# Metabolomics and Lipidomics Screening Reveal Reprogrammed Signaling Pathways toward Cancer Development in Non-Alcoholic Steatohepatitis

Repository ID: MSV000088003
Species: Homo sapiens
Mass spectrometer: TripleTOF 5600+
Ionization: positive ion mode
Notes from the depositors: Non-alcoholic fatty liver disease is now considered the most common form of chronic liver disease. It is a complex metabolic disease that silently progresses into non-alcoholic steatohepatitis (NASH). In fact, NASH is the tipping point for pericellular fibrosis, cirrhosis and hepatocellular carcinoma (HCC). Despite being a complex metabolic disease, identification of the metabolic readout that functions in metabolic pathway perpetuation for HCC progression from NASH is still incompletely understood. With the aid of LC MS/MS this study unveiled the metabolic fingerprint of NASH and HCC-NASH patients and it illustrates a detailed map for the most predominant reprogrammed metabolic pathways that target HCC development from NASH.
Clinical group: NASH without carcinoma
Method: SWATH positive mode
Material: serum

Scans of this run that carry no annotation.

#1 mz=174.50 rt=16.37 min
105.067 292
130.063 257
135.044 670
149.025 688
152.140 229
158.152 999
162.118 219
163.040 279
169.087 223
170.094 424

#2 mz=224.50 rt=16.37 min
91.052 221
93.068 274
149.022 999
159.065 348
163.037 232
165.054 290
205.157 604
217.106 221
219.174 269
220.179 255

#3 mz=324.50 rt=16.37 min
125.023 160
129.017 538
143.033 328
167.034 416
185.081 999
217.106 490
259.150 219
265.206 160
312.325 309
319.173 373

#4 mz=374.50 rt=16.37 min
149.021 339
257.073 430
353.140 206
353.209 254
357.132 999
358.126 208
359.152 307
370.300 260
371.278 422
372.313 221

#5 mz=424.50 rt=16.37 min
185.115 460
343.075 494
373.160 476
407.202 467
407.280 509
408.290 468
409.151 999
409.293 639
415.120 765
415.215 473

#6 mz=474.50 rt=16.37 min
104.105 243
184.072 999
185.075 115
257.226 88
311.257 81
341.017 75
445.122 67
453.170 62
464.289 54
465.292 63

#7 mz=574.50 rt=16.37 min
337.274 999
338.276 258
441.103 214
551.306 229
553.313 208
555.291 230
556.284 335
559.201 673
560.203 246
561.285 303

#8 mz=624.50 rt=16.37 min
337.270 519
343.074 479
355.067 652
361.270 833
603.287 822
610.179 999
611.189 693
612.181 501
616.168 971
617.358 944

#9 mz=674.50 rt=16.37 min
343.076 341
429.084 326
443.347 555
444.357 310
461.365 456
517.324 282
616.173 324
659.265 659
661.389 999
674.499 836

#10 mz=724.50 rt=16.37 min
343.075 464
701.375 493
704.471 367
705.420 999
706.424 800
709.419 337
710.415 809
717.388 306
719.375 379
722.458 315

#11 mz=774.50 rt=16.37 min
184.074 619
343.073 132
532.284 241
750.457 146
755.406 131
758.224 217
758.573 999
759.559 594
760.581 252
772.541 410

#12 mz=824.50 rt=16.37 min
516.299 487
532.286 999
533.292 526
806.574 338
807.549 338
808.585 348
816.473 437
816.566 398
820.424 487
820.532 535
